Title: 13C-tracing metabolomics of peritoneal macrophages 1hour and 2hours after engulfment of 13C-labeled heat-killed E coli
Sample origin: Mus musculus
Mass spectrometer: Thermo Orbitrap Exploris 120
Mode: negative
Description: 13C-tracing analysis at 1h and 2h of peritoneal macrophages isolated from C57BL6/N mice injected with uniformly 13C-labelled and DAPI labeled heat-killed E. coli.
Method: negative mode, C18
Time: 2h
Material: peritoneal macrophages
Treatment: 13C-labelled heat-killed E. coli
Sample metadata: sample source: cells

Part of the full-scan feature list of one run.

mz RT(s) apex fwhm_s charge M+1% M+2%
838.955 223 2.6e5 1 2 114 -
820.968 223 2.3e5 1 - - -
361.278 223 2.3e5 5 - - -
795.496 223 2.3e5 2 - - -
341.109 223 2.2e5 2 - - -
762.529 223 2.2e5 1 - - -
821.629 223 2.2e5 2 - - -
845.675 223 2.1e5 2 1 73 -
461.349 223 2.0e5 5 - - -
804.612 223 2.0e5 2 1 51 -
306.197 223 1.9e5 2 - - -
173.082 223 1.9e5 4 - - -
826.597 223 1.9e5 2 - - -
72.993 223 1.8e5 5 - - -
208.935 223 1.8e5 3 - - -
852.612 223 1.8e5 3 1 52 -
97.328 223 1.7e5 3 - - -
505.375 223 1.6e5 4 - - -
159.066 223 1.6e5 7 - - -
353.032 223 1.6e5 6 - - -
281.129 223 1.5e5 2 - - -
389.288 223 1.4e5 2 - - -
203.092 223 1.3e5 3 - - -
802.597 223 1.2e5 2 - - -
808.503 223 1.2e5 2 - - -
824.580 223 1.2e5 3 - - -
293.176 223 1.1e5 5 - - -
864.576 223 1.1e5 1 - - -
826.558 223 1.1e5 5 - - -
869.675 223 1.1e5 3 - - -
156.001 223 1.0e5 1 - - -
734.498 223 9.9e4 1 - - -
892.607 223 9.3e4 2 - - -
222.121 223 7.8e4 2 - - -
687.578 223 4.9e5 2 1 43 -
547.422 223 4.0e5 3 1 32 -
239.094 223 2.6e5 2 - - -
160.935 223 2.5e5 2 - - -
166.994 223 2.3e5 26 - - -
411.170 223 2.2e5 2 - - -
121.030 223 1.7e5 5 - - -
129.056 223 1.6e5 9 - - -
227.202 223 1.3e5 16 - - -
846.623 223 1.3e5 2 - - -
96.922 223 1.3e5 3 - - -
237.098 223 1.2e5 5 - - -
84.621 223 1.1e5 2 - - -
207.106 223 1.0e5 3 - - -
185.082 223 8.1e4 2 - - -
579.358 224 2.9e5 2 1 38 -
285.083 224 2.5e5 18 - - -
540.367 224 1.3e5 2 - - -
150.887 224 9.3e4 2 - - -
959.520 224 9.0e4 1 - - -
152.884 224 8.7e4 4 - - -
444.406 224 8.5e4 1 - - -
119.947 224 1.0e5 3 - - -
205.109 224 7.3e4 2 - - -
100.934 224 1.5e5 5 - - -
157.087 224 1.1e5 22 - - -
164.083 224 8.5e4 2 - - -
429.214 224 2.2e5 4 - - -
255.822 224 1.1e5 1 - - -
161.914 224 1.0e5 4 - - -
209.004 224 8.4e4 1 - - -
131.035 224 5.3e4 2 - - -
122.072 225 5.0e5 2 - - -
156.991 225 3.0e5 2 - - -
223.020 225 2.5e5 2 - - -
197.808 225 1.4e5 2 - - -
162.931 225 1.3e5 2 - - -
228.125 225 1.3e5 3 - - -
162.842 225 1.2e5 2 - - -
241.217 225 1.1e5 14 - - -
257.819 225 1.0e5 1 - - -
343.995 225 9.3e4 2 - - -
234.976 225 8.8e4 2 - - -
199.805 225 7.9e4 1 - - -
115.921 225 7.6e4 3 - - -
163.840 225 7.6e4 1 - - -
766.414 225 7.2e4 2 - - -
284.775 225 6.8e4 2 - - -
326.760 225 6.1e4 4 - - -
142.975 225 5.7e4 1 - - -
100.991 225 5.4e4 3 - - -
290.903 225 3.8e5 1 - - -
268.801 225 2.7e5 2 - - -
292.900 225 2.4e5 1 - - -
132.953 225 2.2e5 1 - - -
270.798 225 1.8e5 3 - - -
256.922 225 1.6e5 1 - - -
266.804 225 1.4e5 2 - - -
356.858 225 1.3e5 1 - - -
115.040 225 1.2e5 41 - - -
216.919 225 1.2e5 2 - - -
197.902 225 1.1e5 1 - - -
165.837 225 7.0e4 1 - - -
210.842 225 6.3e4 4 - - -
159.103 225 5.6e4 3 - - -
214.922 225 2.7e5 3 - - -
354.861 225 1.8e5 1 - - -
185.118 225 9.2e4 4 - - -
520.950 225 9.0e4 2 - - -
514.962 225 8.8e4 1 - - -
215.129 225 7.2e4 2 - - -
243.160 225 6.1e4 2 - - -
301.096 225 5.5e4 12 - - -
202.892 225 5.2e4 2 - - -
119.924 225 4.0e5 1 - - -
482.255 225 3.5e5 4 2 49 -
404.208 225 1.6e5 1 - - -
171.103 225 1.5e5 8 - - -
242.176 225 1.3e5 2 - - -
202.890 225 1.1e5 2 - - -
582.378 225 9.9e4 4 - - -
245.152 225 7.3e4 2 - - -
470.254 225 6.4e4 4 2 62 -
272.794 225 5.7e4 6 - - -
238.892 226 5.1e5 2 - - -
100.968 226 4.0e5 2 - - -
382.843 226 3.6e5 2 1 23 41
522.783 226 1.5e5 2 1 38 93
234.859 226 1.3e5 2 - - -
260.874 226 1.3e5 2 - - -
154.919 226 1.1e5 2 - - -
243.069 226 1.0e5 2 - - -
123.969 226 9.5e4 2 - - -
584.745 226 7.9e4 1 - - -
292.818 226 7.8e4 2 - - -
85.008 226 6.2e4 2 - - -
124.966 226 5.8e4 2 - - -
538.751 226 3.0e5 1 - - -
280.866 226 2.7e5 2 - - -
123.902 226 2.4e5 4 - - -
558.758 226 1.9e5 1 - - -
540.748 226 1.7e5 1 - - -
420.972 226 1.7e5 2 - - -
502.775 226 1.7e5 2 - - -
478.786 226 1.7e5 2 1 29 -
103.004 226 1.6e5 3 - - -
322.876 226 1.4e5 3 - - -
404.845 226 1.2e5 1 - - -
125.900 226 1.1e5 4 - - -
174.954 226 1.0e5 3 - - -
560.755 226 9.7e4 1 - - -
281.866 226 8.9e4 1 - - -
458.779 226 8.6e4 1 - - -
294.815 226 8.6e4 2 - - -
462.816 226 7.2e4 2 - - -
582.749 226 6.5e4 1 - - -
511.182 226 6.5e4 2 - - -
481.247 226 6.4e4 2 - - -
318.832 226 5.8e4 1 - - -
234.820 226 3.7e5 5 - - -
454.787 226 2.6e5 2 1 31 106
500.779 226 2.1e5 2 - - -
420.806 226 1.9e5 2 1 29 32
440.813 226 1.5e5 2 1 29 92
236.817 226 1.3e5 3 - - -
235.820 226 1.1e5 3 - - -
213.150 226 1.1e5 2 - - -
596.723 226 9.2e4 2 - - -
262.909 226 8.9e4 4 - - -
580.752 226 7.8e4 1 - - -
460.820 226 7.7e4 3 - - -
343.886 226 5.7e4 4 - - -
616.729 226 1.2e5 1 1 42 53
181.940 226 1.2e5 3 - - -
573.103 226 1.1e5 3 - - -
196.885 226 9.3e4 4 - - -
614.733 226 9.1e4 1 - - -
536.757 226 8.5e4 2 - - -
498.783 226 8.3e4 1 - - -
182.937 226 7.7e4 2 - - -
520.786 226 7.4e4 2 - - -
143.108 226 7.3e4 3 - - -
100.969 226 7.1e4 2 - - -
578.756 226 5.6e4 2 - - -
345.883 226 5.2e4 4 - - -
232.825 226 5.2e4 3 - - -
176.949 227 5.2e5 6 - - -
320.880 227 4.9e5 4 - - -
392.824 227 4.7e5 3 1 31 44
157.123 227 4.7e5 2 - - -
318.885 227 4.3e5 5 1 19 -
436.821 227 3.6e5 3 1 36 71
416.814 227 3.5e5 2 1 22 105
96.976 227 2.9e5 5 - - -
356.848 227 2.7e5 4 1 29 109
138.890 227 2.7e5 8 - - -
378.851 227 2.5e5 3 1 25 82
158.993 227 2.2e5 4 - - -
274.879 227 2.1e5 15 - - -
156.997 227 2.0e5 3 - - -
390.829 227 1.7e5 3 1 22 -
552.771 227 1.6e5 4 - - -
575.104 227 1.5e5 3 1 31 42
532.764 227 1.3e5 3 - - -
199.897 227 1.2e5 4 - - -
472.798 227 1.2e5 3 1 30 -
99.972 227 1.2e5 3 - - -
280.785 227 1.1e5 2 - - -
534.760 227 1.1e5 2 - - -
300.874 227 1.0e5 3 - - -
572.104 227 1.0e5 3 - - -
260.914 227 1.0e5 3 - - -
174.861 227 9.5e4 3 - - -
294.896 227 9.3e4 2 - - -
164.889 227 8.3e4 2 - - -
158.925 227 7.8e4 3 - - -
274.786 227 7.1e4 2 - - -
518.791 227 6.8e4 2 - - -
396.817 227 6.4e4 1 - - -
144.977 227 6.3e4 3 - - -
516.794 227 6.0e4 2 - - -
458.825 227 6.0e4 3 - - -
177.949 227 5.7e4 5 - - -
496.787 227 5.4e4 2 - - -
258.918 227 2.8e5 3 - - -
316.890 227 1.8e5 6 - - -
256.922 227 1.7e5 4 - - -
179.944 227 1.6e5 4 - - -
550.775 227 1.1e5 2 - - -
554.767 227 9.0e4 3 - - -
574.104 227 7.9e4 3 - - -
234.920 227 7.8e4 4 - - -
569.105 227 7.2e4 3 - - -
179.860 227 6.7e4 2 - - -
182.857 227 6.2e4 3 - - -
242.903 227 6.1e4 4 - - -
290.903 227 4.3e5 4 - - -
339.796 227 3.4e5 9 - - -
315.254 227 3.2e5 2 1 16 -
292.900 227 2.5e5 4 - - -
376.856 227 1.4e5 3 1 25 -
237.916 227 1.3e5 4 - - -
228.991 227 1.2e5 20 - - -
177.860 227 1.0e5 3 - - -
291.903 227 8.2e4 3 - - -
182.862 227 7.6e4 3 - - -
154.947 227 5.4e4 10 - - -
334.798 228 4.4e5 9 1 15 63
354.852 228 3.3e5 6 - - -
88.988 228 2.5e5 6 - - -
171.139 228 2.5e5 2 - - -
240.908 228 2.2e5 4 - - -
254.927 228 1.3e5 4 - - -
312.856 228 1.3e5 4 - - -
239.911 228 8.5e4 4 - - -
763.561 228 6.4e4 3 - - -
571.103 228 6.1e4 4 - - -
172.958 228 1.9e5 9 - - -
212.926 228 8.9e4 4 - - -
76.970 228 7.3e4 10 - - -
466.883 228 6.6e4 8 - - -
311.856 228 6.6e4 4 - - -
306.857 228 6.3e4 5 - - -
271.228 228 5.4e4 4 - - -
337.797 228 5.1e5 9 - - -
134.897 228 4.6e5 1 - - -
197.808 228 4.1e5 3 - - -
65.015 228 3.3e5 21 - - -
195.811 228 2.9e5 3 - - -
199.805 228 1.8e5 3 - - -
134.899 228 1.6e5 1 - - -
299.044 228 1.3e5 13 - - -
185.155 228 1.0e5 4 - - -
310.855 228 9.5e4 4 - - -
255.822 228 9.4e4 4 - - -
269.212 228 8.8e4 3 - - -
176.884 228 8.1e4 11 - - -
257.819 228 7.7e4 5 - - -
213.880 228 6.7e4 4 - - -
150.890 228 1.9e5 6 - - -
143.916 228 1.2e5 4 - - -
372.862 228 1.0e5 5 - - -
355.852 228 9.4e4 6 - - -
309.856 228 8.6e4 4 - - -
152.887 228 7.1e4 5 - - -
133.014 228 6.8e4 5 - - -
118.900 228 5.7e4 5 - - -
94.981 229 4.5e5 10 - - -
132.923 229 1.1e5 2 - - -
154.975 229 5.7e4 7 - - -
171.911 229 5.3e4 3 - - -
352.856 229 2.2e5 8 1 31 -
191.020 229 1.1e5 6 - - -
78.919 229 4.4e5 8 - - -
199.170 229 1.4e5 2 - - -
208.984 229 6.4e4 15 - - -
298.865 229 5.3e4 5 - - -
258.882 229 5.2e4 6 - - -
256.902 230 1.3e5 8 - - -
177.903 230 7.4e4 5 - - -
218.852 230 6.9e4 8 - - -
292.837 230 6.3e4 6 - - -
210.931 230 5.6e4 7 - - -
196.895 230 1.7e5 7 - - -
296.828 230 5.7e4 6 - - -
132.923 230 1.2e5 2 - - -
338.989 230 7.3e4 7 - - -
632.173 230 5.8e4 3 - - -
78.959 231 1.5e5 12 - - -
167.837 231 6.1e4 6 - - -
343.798 231 5.4e4 8 - - -
294.831 231 5.5e5 6 1 30 -
161.100 231 2.8e5 6 - - -
154.928 231 7.6e4 8 - - -
217.854 231 2.8e5 7 - - -
174.887 231 2.0e5 11 - - -
169.834 231 5.6e4 6 - - -
176.936 232 1.4e5 9 - - -
214.859 232 1.4e5 9 - - -
234.370 232 5.9e4 8 - - -
134.891 232 1.1e5 2 - - -
274.353 232 5.3e4 9 - - -
114.935 232 3.8e5 10 - - -
176.895 232 9.5e4 16 - - -
136.899 232 6.9e4 4 - - -
464.882 232 5.6e4 7 - - -
118.927 232 2.1e5 16 - - -
94.925 234 2.4e5 4 - - -
257.846 234 6.9e4 7 - - -
256.846 234 2.5e5 9 - - -
196.869 235 7.3e4 16 - - -
158.893 235 1.5e5 9 - - -
339.003 236 1.6e5 13 - - -
350.861 236 5.7e4 13 - - -
96.970 236 4.0e5 6 - - -
92.928 236 3.6e5 3 - - -
114.934 236 2.9e5 1 - - -
94.925 236 2.1e5 1 - - -
273.883 236 1.5e5 23 - - -
94.981 237 3.0e5 5 - - -
222.937 237 1.1e5 11 - - -
158.893 237 1.5e5 2 - - -
99.006 238 2.9e5 11 - - -
119.947 238 9.2e4 12 - - -
74.962 238 7.8e4 17 - - -
304.940 238 7.8e4 9 - - -
262.929 238 6.8e4 9 - - -
344.932 238 5.4e4 7 - - -
192.911 238 2.8e5 32 - - -
100.986 238 7.2e4 11 - - -
246.981 238 1.2e5 24 - - -
118.970 238 1.0e5 8 - - -
196.904 238 7.2e4 9 - - -
158.893 238 1.4e5 1 - - -
84.991 239 8.9e4 46 - - -
114.934 239 2.9e5 4 - - -
106.041 239 1.5e5 1 - - -
181.009 239 1.2e5 12 - - -
286.974 239 7.5e4 19 - - -
89.024 239 1.5e5 5 - - -
204.971 239 1.2e5 31 - - -
103.040 240 2.5e5 35 1 6 -
160.893 241 3.1e5 15 - - -
106.041 241 2.0e5 1 - - -
162.893 242 4.8e5 17 - - -
160.893 242 3.3e5 2 - - -
158.893 242 1.8e5 4 - - -
101.024 242 1.4e5 22 1 8 -
135.895 243 3.3e5 1 - - -
94.981 243 2.4e5 4 - - -
78.919 244 3.9e5 2 - - -
160.893 245 3.5e5 2 - - -
114.934 245 2.6e5 5 - - -
126.965 245 4.4e5 7 - - -
162.893 245 5.0e5 1 - - -
238.870 245 2.9e5 19 - - -
78.919 246 3.8e5 2 - - -
160.893 246 3.7e5 2 - - -
238.870 246 2.8e5 1 - - -
118.927 246 1.6e5 4 - - -
162.893 247 5.4e5 2 - - -
159.894 247 3.4e5 15 - - -
161.894 247 2.1e5 16 - - -
127.001 247 4.4e5 4 - - -
78.919 248 3.8e5 2 - - -
89.024 248 1.3e5 5 - - -
195.906 248 5.2e5 1 - - -
159.894 248 3.7e5 2 - - -
160.893 248 3.7e5 2 - - -
161.894 248 2.3e5 2 - - -
96.970 249 2.4e5 1 - - -
94.981 249 2.2e5 5 - - -
234.872 249 2.5e5 26 - - -
78.919 249 3.7e5 1 - - -
238.870 249 2.8e5 1 - - -
89.024 249 1.2e5 4 - - -
117.929 249 5.2e5 3 - - -
160.893 250 3.9e5 2 - - -
161.894 250 2.2e5 1 - - -
96.970 251 2.2e5 2 - - -
127.001 251 4.1e5 1 - - -
160.893 252 3.8e5 1 - - -
158.893 252 2.3e5 9 - - -
136.892 252 4.9e5 4 - - -
96.970 252 2.2e5 5 - - -
161.894 252 2.3e5 2 - - -
